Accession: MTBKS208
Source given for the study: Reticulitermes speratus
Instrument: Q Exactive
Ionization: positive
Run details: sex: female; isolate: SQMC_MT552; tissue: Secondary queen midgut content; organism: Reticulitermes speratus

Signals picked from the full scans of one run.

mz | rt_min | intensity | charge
473.483 | 41.81 | 3.9e4 | -
304.193 | 41.81 | 2.2e4 | -
663.533 | 41.84 | 1.1e5 | 1
808.703 | 41.84 | 9.8e4 | 1
647.561 | 41.84 | 5.2e4 | 1
813.661 | 41.84 | 2.2e4 | -
591.572 | 41.87 | 2.9e4 | -
720.687 | 41.87 | 2.7e4 | -
607.565 | 41.87 | 2.6e4 | -
254.211 | 41.87 | 2.2e4 | -
744.614 | 41.89 | 1.0e5 | 1
647.536 | 41.89 | 9.5e4 | 1
626.609 | 41.89 | 8.5e4 | 1
609.582 | 41.89 | 5.7e4 | -
765.543 | 41.89 | 4.1e4 | -
638.645 | 41.89 | 3.3e4 | -
631.564 | 41.92 | 5.7e4 | 1
371.167 | 41.94 | 3.0e4 | -
668.619 | 41.96 | 1.1e5 | 1
689.549 | 41.96 | 6.8e4 | 1
673.575 | 41.99 | 3.5e4 | -
862.750 | 41.99 | 2.8e4 | -
696.614 | 41.99 | 2.8e4 | 1
428.382 | 41.99 | 2.2e4 | -
1054.299 | 42.02 | 1.2e5 | -
791.560 | 42.02 | 1.2e5 | 1
682.671 | 42.02 | 3.8e4 | -
383.331 | 42.04 | 3.1e4 | -
746.630 | 42.07 | 4.5e4 | -
767.559 | 42.07 | 3.1e4 | -
302.934 | 42.07 | 2.5e4 | -
712.682 | 42.10 | 5.3e4 | 1
650.645 | 42.10 | 4.4e4 | 1
747.634 | 42.10 | 3.7e4 | -
304.189 | 42.10 | 2.6e4 | -
826.677 | 42.16 | 6.4e4 | 1
847.607 | 42.16 | 3.0e4 | -
304.309 | 42.16 | 2.3e4 | -
828.516 | 42.16 | 2.2e4 | -
878.745 | 42.19 | 2.4e4 | -
676.298 | 42.19 | 2.2e4 | -
872.544 | 42.21 | 3.1e4 | -
873.623 | 42.23 | 9.3e4 | 1
684.614 | 42.23 | 3.6e4 | 1
855.647 | 42.23 | 2.6e4 | -
814.676 | 42.23 | 2.6e4 | -
834.719 | 42.26 | 5.8e4 | 1
673.553 | 42.26 | 5.4e4 | 1
666.604 | 42.29 | 1.3e5 | 1
688.640 | 42.29 | 9.8e4 | 1
652.624 | 42.29 | 8.0e4 | 1
687.533 | 42.29 | 6.4e4 | 1
657.580 | 42.29 | 3.7e4 | -
607.509 | 42.32 | 5.8e4 | 1
743.559 | 42.32 | 4.5e4 | 1
645.464 | 42.32 | 2.4e4 | -
722.630 | 42.34 | 7.4e4 | 1
629.491 | 42.34 | 2.4e4 | -
910.735 | 42.37 | 3.0e4 | -
888.766 | 42.37 | 2.6e4 | 1
840.728 | 42.40 | 3.9e4 | 1
699.596 | 42.43 | 7.9e4 | 1
780.672 | 42.43 | 5.4e4 | 1
373.901 | 42.43 | 2.1e4 | -
798.661 | 42.48 | 7.5e4 | 1
866.745 | 42.48 | 6.0e4 | 1
944.740 | 42.48 | 5.6e4 | 1
826.678 | 42.51 | 5.9e4 | 1
819.590 | 42.51 | 3.7e4 | 1
847.606 | 42.51 | 3.5e4 | -
965.670 | 42.51 | 2.7e4 | -
781.575 | 42.53 | 1.1e5 | 1
732.618 | 42.53 | 3.7e4 | -
765.601 | 42.53 | 3.4e4 | -
814.677 | 42.53 | 2.3e4 | -
753.547 | 42.53 | 2.3e4 | -
856.704 | 42.55 | 2.3e4 | -
970.756 | 42.59 | 5.7e4 | 1
857.648 | 42.59 | 3.4e4 | -
828.689 | 42.59 | 2.6e4 | -
873.623 | 42.62 | 8.0e4 | 1
991.687 | 42.62 | 3.3e4 | -
652.661 | 42.62 | 3.2e4 | 1
840.693 | 42.64 | 6.4e4 | 1
817.633 | 42.64 | 2.8e4 | -
786.662 | 42.67 | 1.2e5 | 1
796.703 | 42.67 | 6.3e4 | 1
710.629 | 42.67 | 5.4e4 | 1
696.687 | 42.67 | 4.9e4 | 1
861.622 | 42.67 | 3.6e4 | 1
731.558 | 42.67 | 2.9e4 | -
807.591 | 42.70 | 5.7e4 | 1
867.712 | 42.73 | 3.8e4 | 1
345.018 | 42.76 | 2.8e4 | -
753.601 | 42.76 | 2.6e4 | -
748.646 | 42.79 | 1.0e5 | 1
769.575 | 42.79 | 4.7e4 | 1
694.671 | 42.79 | 3.5e4 | -
900.766 | 42.79 | 3.5e4 | 1
309.858 | 42.79 | 2.2e4 | -
806.688 | 42.81 | 8.8e4 | 1
757.575 | 42.81 | 7.1e4 | 1
726.697 | 42.81 | 3.4e4 | -
944.742 | 42.81 | 2.8e4 | 1
1130.317 | 42.84 | 1.2e5 | 1
1129.319 | 42.84 | 1.0e5 | -
1128.318 | 42.84 | 8.4e4 | -
822.719 | 42.84 | 6.3e4 | 1
794.688 | 42.84 | 4.9e4 | 1
833.706 | 42.84 | 4.3e4 | 1
843.647 | 42.84 | 3.7e4 | -
911.710 | 42.84 | 3.6e4 | -
995.333 | 42.86 | 1.1e5 | 1
890.782 | 42.86 | 9.9e4 | 1
994.331 | 42.86 | 9.2e4 | -
828.693 | 42.86 | 2.7e4 | -
970.755 | 42.89 | 5.5e4 | -
304.305 | 42.89 | 2.8e4 | -
991.685 | 42.92 | 3.0e4 | 1
774.662 | 42.95 | 1.2e5 | 1
833.607 | 42.95 | 1.2e5 | 1
795.590 | 42.95 | 5.5e4 | 1
1017.702 | 42.95 | 4.3e4 | 1
817.632 | 42.95 | 3.2e4 | 1
476.307 | 42.95 | 2.4e4 | -
513.843 | 42.97 | 1.3e5 | -
571.905 | 42.97 | 1.0e5 | -
832.703 | 42.97 | 9.0e4 | -
996.773 | 42.97 | 7.5e4 | 1
633.958 | 42.97 | 5.2e4 | -
875.638 | 42.97 | 2.2e4 | -
277.910 | 42.97 | 2.1e4 | -
621.524 | 43.00 | 7.1e4 | 1
763.664 | 43.03 | 4.6e4 | -
659.481 | 43.03 | 3.6e4 | 1
643.507 | 43.03 | 3.1e4 | -
304.308 | 43.03 | 2.5e4 | -
866.709 | 43.06 | 6.4e4 | -
887.637 | 43.06 | 5.1e4 | -
855.712 | 43.06 | 2.6e4 | -
269.175 | 43.06 | 2.2e4 | -
893.728 | 43.09 | 3.5e4 | -
745.574 | 43.11 | 2.7e4 | -
724.646 | 43.13 | 8.1e4 | 1
383.331 | 43.13 | 5.6e4 | 1
279.232 | 43.13 | 2.5e4 | -
663.455 | 43.13 | 2.4e4 | -
311.110 | 43.13 | 2.2e4 | -
762.661 | 43.16 | 8.3e4 | -
631.506 | 43.18 | 5.6e4 | -
784.593 | 43.18 | 2.5e4 | -
609.525 | 43.21 | 1.3e5 | 1
688.639 | 43.21 | 1.1e5 | 1
647.480 | 43.21 | 6.0e4 | -
890.781 | 43.21 | 3.4e4 | -
267.159 | 43.21 | 2.2e4 | -
304.193 | 43.25 | 2.3e4 | -
709.569 | 43.25 | 2.1e4 | -
833.585 | 43.27 | 1.2e5 | 1
916.799 | 43.27 | 6.4e4 | 1
817.611 | 43.27 | 4.4e4 | -
820.703 | 43.27 | 4.1e4 | 1
772.645 | 43.27 | 4.0e4 | -
854.709 | 43.27 | 3.8e4 | -
666.677 | 43.27 | 2.5e4 | -
795.628 | 43.27 | 2.5e4 | -
937.726 | 43.27 | 2.5e4 | -
632.509 | 43.27 | 2.2e4 | -
858.719 | 43.30 | 6.5e4 | -
783.591 | 43.30 | 4.5e4 | -
901.654 | 43.30 | 2.9e4 | -
648.484 | 43.30 | 2.8e4 | -
654.640 | 43.30 | 2.7e4 | -
252.124 | 43.30 | 2.3e4 | -
367.336 | 43.33 | 3.2e4 | -
790.590 | 43.33 | 2.2e4 | -
710.702 | 43.36 | 3.4e4 | -
668.619 | 43.36 | 2.8e4 | -
892.725 | 43.39 | 5.2e4 | -
913.653 | 43.39 | 2.7e4 | 1
1019.718 | 43.42 | 9.8e4 | -
795.591 | 43.42 | 7.4e4 | 1
755.617 | 43.42 | 7.3e4 | -
880.724 | 43.42 | 4.4e4 | 1
740.713 | 43.42 | 4.2e4 | 1
1021.721 | 43.42 | 2.6e4 | -
842.709 | 43.45 | 5.6e4 | 1
678.676 | 43.47 | 3.0e4 | 1
423.777 | 43.47 | 2.3e4 | -
821.606 | 43.50 | 1.0e5 | 1
863.638 | 43.50 | 2.5e4 | 1
403.002 | 43.50 | 2.5e4 | -
805.633 | 43.54 | 3.3e4 | -
1204.338 | 43.56 | 8.5e4 | 1
1202.337 | 43.56 | 4.9e4 | -
870.731 | 43.56 | 4.5e4 | -
873.680 | 43.56 | 3.4e4 | -
446.291 | 43.56 | 2.4e4 | -
230.124 | 43.56 | 2.4e4 | -
889.654 | 43.59 | 1.0e5 | 1
